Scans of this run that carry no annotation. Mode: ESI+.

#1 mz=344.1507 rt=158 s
97.0297 = 145
107.0466 = 138
119.0458 = 223
123.0458 = 114
136.0760 = 134
148.0763 = 294
165.0522 = 143
182.0789 = 259
194.0880 = 91
260.0905 = 103
280.1188 = 112
308.1107 = 518
308.1564 = 94
325.1304 = 105
326.0971 = 123
326.1212 = 999
326.1452 = 198
327.1237 = 366

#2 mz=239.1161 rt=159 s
84.0443 = 617
84.0561 = 103
85.0479 = 47
92.0489 = 36
93.0315 = 80
108.0454 = 123
110.0599 = 999
111.0636 = 133
130.0500 = 324
130.0686 = 43
148.0735 = 33
175.0886 = 50
176.0699 = 96
193.1014 = 37
194.0793 = 50
221.0903 = 99
222.0778 = 597
223.0773 = 97

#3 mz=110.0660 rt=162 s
80.0459 = 581
82.0635 = 581
92.0505 = 327
93.0320 = 999
93.0402 = 399
94.0395 = 309

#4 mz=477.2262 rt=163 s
84.0430 = 74
110.0604 = 337
130.0490 = 111
193.0986 = 39
222.0762 = 235
239.1030 = 999
239.1280 = 80
240.1022 = 110
241.1071 = 31

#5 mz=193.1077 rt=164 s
88.9488 = 200
95.0831 = 129
107.0495 = 464
108.0512 = 153
110.0598 = 388
112.0433 = 65
116.0518 = 118
118.0641 = 123
123.9610 = 100
126.9375 = 200
132.0571 = 153
134.8263 = 47
135.0444 = 999
135.0682 = 306
177.0726 = 182
188.9225 = 153

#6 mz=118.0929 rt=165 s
74.3124 = 171
75.8084 = 171
105.1573 = 200
106.0224 = 999

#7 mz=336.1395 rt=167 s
84.0449 = 320
89.0383 = 220
107.0432 = 325
118.0659 = 504
130.0470 = 230
130.0554 = 200
135.0397 = 175
144.0441 = 450
146.0647 = 769
147.1026 = 200
161.0702 = 819
162.0524 = 615
190.0482 = 999
191.0544 = 410
207.0763 = 759
239.1076 = 175
250.0017 = 190
282.8850 = 180

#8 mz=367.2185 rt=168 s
84.0809 = 999
101.1200 = 175
112.0757 = 155
120.0669 = 135
121.0519 = 150
123.0916 = 135
127.0876 = 175
129.1057 = 370
129.1182 = 130
139.0773 = 140
141.0667 = 135
147.0413 = 160
228.0305 = 190
239.0981 = 140
263.9041 = 145
268.9037 = 140
281.0703 = 290
297.0543 = 140

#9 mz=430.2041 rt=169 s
122.0544 = 144
130.0525 = 283
136.0624 = 823
136.0779 = 225
137.0871 = 279
168.0721 = 162
185.1291 = 158
241.1238 = 175
247.1489 = 162
250.1208 = 153
266.1107 = 999
320.8824 = 149
346.1388 = 338
347.1340 = 194
347.1488 = 211
348.0788 = 203
412.1706 = 225
428.0497 = 315

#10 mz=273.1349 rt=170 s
99.0101 = 624
108.0426 = 545
127.0324 = 386
130.9949 = 386
136.0770 = 397
150.0545 = 602
168.0710 = 862
169.1025 = 545
170.0815 = 874
176.9857 = 511
176.9942 = 408
185.9026 = 431
214.0836 = 987
238.0808 = 386
247.9461 = 375
254.1651 = 363
256.0903 = 613
273.1375 = 999

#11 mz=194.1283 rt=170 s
77.0396 = 111
103.0534 = 123
107.0488 = 477
117.0632 = 95
122.0730 = 136
124.9995 = 148
134.0790 = 70
135.0430 = 999
136.0431 = 86
136.0770 = 95
138.0618 = 214
145.0747 = 111
147.0543 = 66
166.0796 = 164
170.9661 = 103
174.9664 = 140
192.0791 = 103

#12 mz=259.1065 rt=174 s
84.0448 = 999
84.9578 = 95
86.0955 = 92
130.0501 = 739
131.9763 = 117
136.9550 = 103
136.9583 = 146
141.9695 = 109
147.0737 = 207
148.0596 = 604
158.9691 = 98
159.9727 = 115
167.0827 = 193
176.9848 = 559
194.9934 = 124
213.1203 = 112
241.0786 = 120
241.0905 = 190

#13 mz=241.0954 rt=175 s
82.0622 = 414
84.0431 = 694
93.0475 = 341
110.0591 = 353
111.0612 = 743
111.0691 = 731
128.1217 = 353
130.0506 = 999
132.9628 = 341
145.9926 = 366
153.0112 = 378
159.0901 = 390
159.9690 = 670
170.0826 = 378
182.9879 = 390
185.0249 = 353
213.9594 = 341
215.9299 = 366

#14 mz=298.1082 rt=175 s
91.0516 = 170
93.0682 = 185
95.0502 = 190
107.0493 = 315
119.0472 = 320
121.0652 = 260
123.0450 = 460
145.0729 = 160
146.0581 = 709
165.0515 = 615
176.0007 = 155
192.0708 = 400
193.0717 = 215
230.9991 = 180
234.0771 = 240
237.0856 = 160
246.1464 = 210
252.0865 = 999

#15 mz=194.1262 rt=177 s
78.0547 = 34
83.0595 = 107
86.0591 = 181
107.0478 = 237
108.0528 = 90
108.9586 = 113
119.0759 = 62
130.0627 = 203
135.0435 = 999
135.0895 = 51
136.0463 = 898
139.0358 = 203
152.9941 = 152
156.9809 = 198
172.9675 = 152
192.1448 = 119

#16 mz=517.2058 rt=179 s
116.0732 = 113
130.0498 = 184
141.0903 = 113
155.0135 = 109
195.0886 = 109
224.0856 = 143
241.9685 = 173
259.0929 = 999
259.1263 = 128
281.0907 = 139
294.0567 = 135
303.0604 = 128
313.9740 = 139
324.1181 = 120
367.9939 = 105
383.2519 = 105
384.0794 = 116
384.9380 = 131

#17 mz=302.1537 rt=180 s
84.0443 = 678
98.0593 = 443
98.9779 = 261
113.0633 = 243
128.0722 = 460
128.9426 = 356
130.0453 = 243
139.0232 = 400
164.0166 = 261
164.0581 = 304
188.9603 = 261
204.9298 = 269
211.9422 = 243
223.0682 = 382
240.1023 = 348
241.0871 = 591
241.0911 = 730
286.0521 = 999

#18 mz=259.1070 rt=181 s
84.0440 = 565
96.0423 = 65
114.0905 = 338
118.9446 = 84
130.0528 = 131
131.1201 = 133
138.0895 = 150
141.9578 = 140
147.1138 = 100
148.0661 = 136
155.1224 = 102
159.9696 = 114
163.9739 = 71
176.9888 = 362
176.9935 = 319
178.9967 = 71
197.1301 = 999
243.1358 = 253

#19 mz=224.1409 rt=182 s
77.0383 = 95
91.0544 = 512
92.0623 = 112
93.0729 = 624
102.0504 = 137
105.0459 = 95
113.0567 = 144
119.0482 = 249
121.0696 = 287
136.0609 = 116
141.0157 = 98
165.0543 = 999
165.0725 = 147
166.0608 = 203
179.1298 = 98
184.1140 = 116
191.0472 = 105
224.1398 = 210

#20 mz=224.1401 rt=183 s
91.0545 = 439
93.0676 = 307
93.0756 = 89
94.0707 = 94
118.1123 = 92
119.0481 = 226
121.0283 = 73
121.0649 = 366
132.0835 = 78
149.0240 = 135
162.0814 = 81
162.1009 = 108
165.0557 = 999
176.1449 = 70
183.9687 = 67
197.0843 = 70
197.1294 = 70
205.9720 = 75

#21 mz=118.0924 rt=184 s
90.9026 = 899
91.0545 = 999

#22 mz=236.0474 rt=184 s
97.0033 = 258
100.9753 = 241
104.0566 = 233
106.9925 = 301
115.0217 = 293
118.0857 = 258
125.0041 = 999
125.9615 = 224
133.0723 = 224
141.1321 = 233
146.0625 = 844
153.9803 = 319
158.9897 = 233
176.9887 = 646
179.1049 = 344
194.9959 = 379
195.0373 = 241
222.8796 = 250

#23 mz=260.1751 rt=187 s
84.0487 = 219
96.0451 = 155
114.0917 = 974
115.0967 = 142
130.0470 = 106
131.1175 = 694
138.0934 = 513
139.0913 = 117
153.9556 = 116
155.1178 = 163
159.9680 = 133
176.9826 = 230
197.0072 = 111
197.1266 = 999
198.1322 = 127
219.0177 = 155
242.1490 = 266
243.1352 = 481

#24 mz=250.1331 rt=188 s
84.0460 = 306
106.0645 = 325
109.0321 = 160
121.0761 = 364
131.0624 = 199
151.9783 = 257
156.1228 = 155
163.0339 = 170
176.0596 = 155
180.9827 = 170
185.0083 = 165
187.0886 = 286
189.0987 = 209
202.1142 = 218
230.0995 = 150
232.1108 = 999
232.1405 = 296
233.0968 = 247

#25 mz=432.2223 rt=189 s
84.0452 = 42
92.0492 = 22
104.0488 = 31
121.0763 = 496
122.0794 = 39
137.0705 = 43
159.0923 = 20
186.1040 = 54
187.0875 = 92
232.1082 = 309
233.0954 = 59
233.1083 = 40
233.1196 = 24
250.1183 = 999
250.1567 = 28
251.1221 = 122
266.1152 = 62
430.1841 = 57

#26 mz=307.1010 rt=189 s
84.0449 = 971
130.0498 = 999
131.0449 = 225
140.0167 = 135
155.0808 = 129
162.0237 = 138
177.0320 = 731
179.0482 = 592
181.0596 = 125
185.0396 = 163
199.0730 = 134
231.0448 = 957
233.0566 = 110
235.0193 = 479
243.0451 = 209
245.0586 = 149
257.0768 = 134
263.0179 = 105

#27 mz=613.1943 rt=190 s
130.0494 = 192
155.0832 = 88
177.0314 = 571
179.0496 = 133
231.0437 = 999
231.0646 = 123
232.0477 = 117
235.0196 = 460
265.0301 = 132
265.0356 = 87
288.0691 = 95
355.0805 = 289
484.1162 = 683
485.1136 = 205
486.1123 = 100
486.1175 = 106
538.1255 = 119
595.1547 = 166

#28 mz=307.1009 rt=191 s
84.0444 = 999
85.0395 = 115
130.0503 = 713
131.0453 = 164
140.0177 = 123
142.0315 = 83
162.0233 = 125
177.0329 = 705
179.0489 = 378
185.0374 = 167
199.0709 = 92
209.0067 = 86
211.0191 = 101
231.0420 = 868
233.0550 = 116
235.0202 = 417
243.0422 = 207
257.0741 = 209

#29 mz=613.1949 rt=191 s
130.0499 = 100
155.0806 = 84
162.0230 = 82
177.0332 = 560
179.0490 = 289
185.0372 = 119
199.0701 = 185
211.0227 = 125
231.0439 = 999
231.0668 = 117
235.0196 = 357
265.0292 = 188
288.0638 = 194
355.0746 = 382
484.1165 = 703
485.1224 = 151
538.1216 = 101
595.1511 = 111

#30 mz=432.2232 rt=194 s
84.0442 = 32
104.0495 = 40
121.0759 = 434
122.0779 = 41
186.1025 = 41
187.0870 = 76
232.1084 = 318
233.0910 = 76
233.1133 = 48
250.1188 = 999
251.1210 = 99
266.1129 = 25

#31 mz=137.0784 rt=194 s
79.0696 = 202
92.0153 = 120
92.0497 = 999
92.0644 = 272
93.0490 = 158
93.0581 = 360
93.0712 = 126
94.0247 = 70
96.1218 = 51
107.0558 = 183
108.0624 = 152
108.0703 = 158
114.0436 = 234
120.0400 = 164
121.0485 = 158
121.0569 = 177
137.0753 = 209

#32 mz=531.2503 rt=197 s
84.0446 = 42
92.0496 = 33
120.0443 = 35
121.0515 = 23
130.0497 = 53
137.0712 = 168
137.0875 = 26
147.0908 = 32
175.0856 = 115
203.0819 = 97
248.1017 = 67
249.0864 = 46
266.1134 = 999
267.1155 = 134

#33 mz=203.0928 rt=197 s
84.9601 = 537
118.9390 = 253
119.0525 = 365
119.9529 = 224
130.0638 = 999
147.0515 = 350
148.0619 = 410
148.9913 = 276
149.0623 = 231
149.9758 = 447
152.9960 = 224
154.9621 = 418
157.0760 = 388
159.9718 = 224
175.0819 = 239
175.1062 = 231
185.0717 = 440
185.1020 = 239

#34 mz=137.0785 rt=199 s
73.8868 = 20
91.0414 = 67
91.0501 = 100
92.0486 = 999
93.0564 = 63
95.0562 = 90
105.0380 = 103
108.0656 = 117
110.0639 = 93
121.0485 = 73
121.0569 = 77
133.0776 = 100

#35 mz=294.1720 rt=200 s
130.0497 = 97
132.1001 = 130
132.1116 = 67
143.0573 = 85
143.0661 = 60
144.1010 = 80
161.0668 = 111
169.1774 = 64
210.1159 = 116
210.1387 = 109
212.1472 = 59
230.1375 = 543
230.1464 = 368
231.1381 = 124
258.1345 = 722
259.1353 = 93
276.1458 = 999
277.1493 = 237

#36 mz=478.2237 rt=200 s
84.0446 = 52
92.0520 = 41
120.0451 = 47
135.0522 = 47
137.0715 = 194
147.0970 = 43
176.0921 = 40
202.0930 = 53
203.0830 = 121
211.0872 = 44
249.0952 = 89
266.1149 = 999
267.1134 = 139
338.0192 = 52
340.0317 = 55
340.0486 = 47
380.0847 = 69
437.9815 = 57

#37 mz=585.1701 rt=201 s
130.0523 = 292
189.9886 = 203
196.0111 = 254
211.9934 = 174
246.9925 = 184
258.0383 = 203
266.1136 = 999
274.0922 = 259
274.9976 = 278
276.0476 = 221
284.0361 = 198
373.7485 = 179
403.0806 = 278
420.1031 = 320
449.0678 = 429
457.6505 = 240
485.1055 = 264
567.1322 = 264

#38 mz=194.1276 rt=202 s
70.0201 = 33
88.9069 = 49
95.0502 = 130
105.0694 = 130
107.0498 = 684
107.0613 = 244
110.0720 = 125
110.8507 = 54
110.9184 = 157
133.0511 = 119
135.0464 = 999
135.0664 = 163
136.0449 = 119
158.1050 = 49
175.0211 = 212
176.0738 = 92
184.0932 = 92
192.1788 = 125

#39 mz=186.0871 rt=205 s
84.9592 = 85
94.0677 = 82
100.9661 = 116
104.9502 = 82
112.0746 = 999
112.0891 = 181
116.9804 = 95
128.9496 = 89
135.0504 = 92
138.0664 = 95
140.0612 = 228
140.0712 = 638
141.0739 = 133
148.9614 = 99
154.9640 = 89
163.0475 = 102
165.0750 = 82
166.0855 = 102

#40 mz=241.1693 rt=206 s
98.1026 = 491
113.0584 = 421
115.0513 = 456
116.9639 = 561
120.9458 = 438
130.9792 = 421
130.9932 = 456
131.9727 = 456
137.0592 = 421
138.0574 = 649
142.9456 = 473
151.0087 = 526
153.9632 = 473
159.9689 = 999
193.0648 = 473
195.0800 = 561
209.0593 = 526
228.0467 = 684

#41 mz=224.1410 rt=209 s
79.0574 = 82
90.9041 = 183
91.0535 = 890
93.0684 = 436
93.0802 = 149
102.0473 = 85
103.0534 = 97
119.0525 = 82
119.0676 = 88
121.0664 = 536
130.9652 = 94
133.0776 = 82
136.0502 = 97
151.0745 = 88
161.9703 = 97
165.0566 = 999
166.0598 = 146
182.9754 = 85

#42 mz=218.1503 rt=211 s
84.9586 = 210
85.0282 = 624
85.0473 = 232
88.9675 = 205
100.9702 = 272
106.9759 = 178
114.9835 = 410
132.9951 = 219
134.9731 = 170
135.9458 = 495
136.9534 = 259
148.9867 = 245
150.9681 = 201
153.9575 = 236
158.9722 = 205
159.0667 = 326
176.9846 = 999
194.9981 = 250

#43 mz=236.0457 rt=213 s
78.9988 = 300
106.9909 = 236
115.9619 = 545
117.9610 = 245
119.0876 = 281
125.0041 = 999
131.0317 = 236
133.1023 = 372
136.9481 = 300
172.0889 = 327
175.0176 = 608
175.1001 = 281
176.9826 = 500
177.9854 = 418
178.9727 = 545
179.0704 = 245
188.9477 = 245
194.9924 = 254

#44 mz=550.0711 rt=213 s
144.0642 = 300
177.0117 = 382
181.0053 = 317
201.0280 = 300
225.0330 = 300
237.9963 = 252
244.1546 = 252
256.0160 = 300
284.9821 = 276
316.0716 = 357
338.3401 = 284
390.0396 = 252
416.0518 = 999
426.0308 = 382
439.9219 = 252
444.0483 = 487
506.0338 = 260
506.0535 = 609

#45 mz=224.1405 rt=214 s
91.0545 = 552
93.0689 = 734
93.0800 = 157
102.0504 = 100
103.0534 = 91
103.0611 = 88
119.0464 = 208
121.0648 = 293
121.1007 = 74
122.0679 = 165
138.0664 = 88
138.9528 = 77
155.9737 = 83
158.9955 = 102
163.0357 = 148
165.0556 = 999
165.0868 = 94
183.9230 = 88

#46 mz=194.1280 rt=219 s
105.0725 = 185
107.0492 = 699
108.0703 = 171
111.0910 = 193
120.0870 = 307
127.0634 = 185
130.0243 = 185
132.9593 = 193
135.0438 = 999
135.0557 = 442
138.0646 = 185
141.0667 = 164
145.0674 = 285
158.0626 = 221
165.0750 = 178
168.9803 = 143
172.9998 = 243
175.0941 = 128

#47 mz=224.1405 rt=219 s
77.0410 = 100
79.0546 = 121
91.0542 = 999
93.0704 = 626
93.1232 = 156
94.0707 = 107
103.0534 = 110
107.0479 = 107
117.9776 = 121
119.0542 = 107
121.0647 = 395
149.0259 = 167
149.1221 = 110
162.0522 = 110
165.0577 = 562
166.0579 = 174
166.0776 = 100
171.9959 = 199

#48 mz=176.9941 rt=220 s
92.9014 = 182
114.0927 = 182
118.9807 = 239
123.9457 = 256
125.0014 = 999
151.0143 = 215
151.1234 = 83
160.0415 = 272
168.9271 = 231
174.9786 = 190

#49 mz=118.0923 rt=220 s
70.0124 = 272
102.9400 = 999

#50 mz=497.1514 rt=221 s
115.0825 = 227
156.1018 = 227
197.0922 = 758
242.0643 = 404
261.1064 = 283
306.1141 = 290
323.1129 = 241
329.8704 = 283
361.1180 = 383
399.0980 = 234
415.0999 = 468
433.1098 = 999
451.1242 = 276
461.0923 = 411
479.0996 = 354
479.1067 = 539
479.1118 = 319
480.1154 = 227

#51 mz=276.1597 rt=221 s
118.9416 = 165
132.9945 = 174
135.9503 = 106
136.9536 = 230
148.9883 = 108
149.0220 = 209
153.9578 = 99
158.9742 = 170
174.9786 = 125
176.9851 = 999
177.9843 = 80
179.0011 = 166
194.9949 = 165
195.9957 = 81
199.9995 = 93
202.9974 = 160
221.0095 = 176
236.0372 = 189

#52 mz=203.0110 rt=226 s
72.9372 = 248
84.9586 = 652
96.9822 = 223
102.9803 = 231
112.9542 = 223
116.9721 = 248
118.9441 = 388
127.0393 = 231
131.9761 = 503
132.9452 = 264
132.9682 = 305
132.9840 = 421
134.9543 = 314
136.9529 = 999
158.9550 = 231
161.0132 = 256
174.9644 = 347
176.9832 = 595

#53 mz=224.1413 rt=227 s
91.0399 = 97
91.0539 = 377
91.0649 = 153
93.0698 = 492
94.0752 = 71
95.0771 = 71
110.0623 = 85
118.0441 = 77
118.9473 = 71
119.0509 = 100
121.0651 = 480
122.0688 = 195
149.0324 = 71
163.0397 = 82
165.0556 = 999
165.0701 = 242
166.0589 = 186
178.1293 = 85

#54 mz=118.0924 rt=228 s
86.0932 = 999
98.9855 = 966
114.1172 = 233

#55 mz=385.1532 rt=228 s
88.0211 = 282
134.0250 = 999
134.0420 = 212
135.0326 = 81
136.0622 = 779
136.0770 = 160
137.0453 = 128
137.0645 = 194
137.0860 = 81
156.0827 = 86
187.1047 = 76
202.0930 = 73
211.0072 = 76
231.9027 = 84
250.0758 = 531
250.1082 = 78
256.0748 = 76
368.0996 = 81

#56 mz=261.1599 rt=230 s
84.9599 = 333
136.9548 = 314
141.9509 = 351
146.9686 = 370
148.9886 = 240
149.0044 = 216
153.9578 = 278
158.9752 = 302
159.9706 = 999
169.0659 = 216
169.1774 = 234
176.9769 = 321
176.9861 = 296
176.9999 = 339
178.9967 = 382
203.0055 = 308
203.0090 = 228
203.9951 = 228

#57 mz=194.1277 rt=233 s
88.0205 = 180
88.0329 = 29
89.0379 = 61
91.0209 = 27
92.0241 = 30
105.0584 = 31
107.0812 = 31
110.0623 = 26
113.0243 = 39
115.0890 = 29
119.0358 = 106
135.0448 = 145
136.0624 = 999
137.0458 = 42
137.0641 = 103
138.0628 = 27
170.0666 = 28
171.0722 = 27

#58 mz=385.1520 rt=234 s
88.0211 = 477
91.0545 = 57
121.0738 = 53
134.0266 = 622
136.0610 = 999
136.0739 = 229
137.0430 = 65
137.0677 = 81
145.0471 = 50
160.0415 = 50
178.0721 = 45
181.9911 = 55
226.8831 = 52
250.0761 = 233
251.0751 = 52
252.0658 = 46
280.1009 = 50
332.0594 = 50

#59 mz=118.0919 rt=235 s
71.0628 = 240
79.0969 = 280
104.0254 = 400
108.9570 = 999

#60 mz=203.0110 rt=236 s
90.9492 = 434
94.0663 = 235
104.0550 = 287
118.9458 = 469
128.9409 = 252
129.0713 = 269
130.0069 = 243
131.0002 = 235
132.9954 = 756
136.9523 = 999
140.0376 = 252
148.9932 = 243
149.9946 = 243
156.9637 = 321
162.9664 = 417
176.9897 = 504
179.9565 = 243
180.0119 = 252

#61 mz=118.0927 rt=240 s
75.0718 = 333
96.0318 = 999

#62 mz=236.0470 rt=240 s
106.9925 = 346
107.0067 = 206
118.9407 = 206
125.0005 = 719
127.9606 = 213
131.0598 = 200
135.9467 = 180
136.9570 = 186
144.0532 = 213
146.9745 = 206
153.0017 = 206
153.9539 = 366
158.9781 = 346
165.9553 = 180
175.0900 = 266
176.9878 = 999
193.0211 = 400
200.0612 = 206

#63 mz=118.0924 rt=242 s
105.0378 = 999
106.9450 = 439
108.9586 = 227
111.0668 = 106
114.0469 = 485

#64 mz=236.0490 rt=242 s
90.9567 = 139
102.0427 = 173
103.0549 = 158
117.0450 = 124
117.9527 = 143
124.9985 = 232
125.0252 = 148
139.0720 = 143
143.0134 = 163
152.9938 = 282
154.9598 = 232
170.9762 = 148
175.0181 = 282
176.9852 = 999
183.9983 = 153
186.9938 = 148
193.0227 = 267
218.0555 = 237

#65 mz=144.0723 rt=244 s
84.9578 = 43
98.0591 = 999
98.0718 = 139
98.9611 = 36
99.0586 = 124
99.0906 = 78
102.9478 = 68
118.0591 = 21
128.9478 = 89
129.9546 = 103
133.9674 = 85

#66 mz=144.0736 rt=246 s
84.9573 = 33
84.9663 = 20
97.9919 = 23
98.0598 = 999
98.0717 = 165
98.0889 = 26
99.0613 = 80
100.0668 = 24
110.0351 = 22
136.9525 = 35

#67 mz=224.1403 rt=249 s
79.0547 = 82
91.0553 = 584
93.0711 = 954
94.0722 = 72
103.0529 = 106
105.0318 = 84
106.9929 = 84
116.9738 = 69
119.0526 = 114
120.0531 = 158
121.0643 = 737
122.0341 = 77
163.0466 = 119
165.0560 = 999
166.0579 = 82
178.0865 = 74
178.1151 = 141
181.0486 = 82

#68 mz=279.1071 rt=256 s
90.9459 = 214
100.9711 = 144
107.9507 = 163
118.9461 = 235
135.9440 = 218
136.9510 = 281
148.9883 = 147
149.0241 = 999
153.9579 = 545
154.9602 = 237
158.9729 = 226
176.9819 = 884
179.0020 = 226
194.9909 = 193
195.9996 = 245
203.0019 = 264
219.0575 = 375
238.0444 = 144

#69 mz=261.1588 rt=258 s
86.0963 = 386
89.9404 = 244
102.9447 = 201
118.9440 = 277
136.9532 = 635
141.9718 = 233
148.0585 = 271
148.9886 = 255
153.9531 = 212
158.9705 = 212
158.9801 = 331
159.9672 = 999
176.9868 = 576
177.9844 = 315
190.9982 = 293
194.9925 = 217
197.0092 = 326
222.0208 = 353

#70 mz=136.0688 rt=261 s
77.0423 = 136
82.0428 = 164
92.0240 = 443
119.0328 = 999

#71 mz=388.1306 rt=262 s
84.0422 = 726
96.0461 = 410
118.0894 = 410
130.0523 = 734
140.0201 = 563
142.0305 = 640
176.0734 = 504
177.0371 = 401
208.0602 = 470
243.0448 = 418
267.0244 = 324
271.0154 = 384
283.0705 = 384
289.0483 = 452
298.0420 = 324
346.0535 = 401
355.0712 = 999
355.0998 = 350

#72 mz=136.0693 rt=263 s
77.0141 = 174
92.0227 = 326
92.0300 = 180
92.0403 = 157
92.0858 = 67
94.0414 = 320
97.9980 = 90
105.0381 = 174
106.9925 = 157
107.0606 = 180
119.0345 = 999
122.0240 = 79

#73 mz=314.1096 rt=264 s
97.0287 = 250
119.0342 = 55
136.0619 = 999
137.0465 = 39
137.0639 = 107
148.0613 = 82
162.0774 = 22
164.0570 = 140
178.0705 = 80
179.0370 = 35
248.0775 = 40
250.0929 = 44
296.0819 = 65
297.0750 = 21

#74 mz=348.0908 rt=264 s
85.0313 = 76
85.0425 = 78
98.9825 = 115
119.0351 = 110
134.0578 = 81
136.0610 = 999
137.0485 = 83
137.0674 = 247
196.0692 = 73
206.0995 = 81
212.1273 = 71
213.0123 = 164
215.1389 = 76
266.0023 = 71
282.8877 = 88
294.0700 = 73
302.0194 = 93
331.0727 = 81
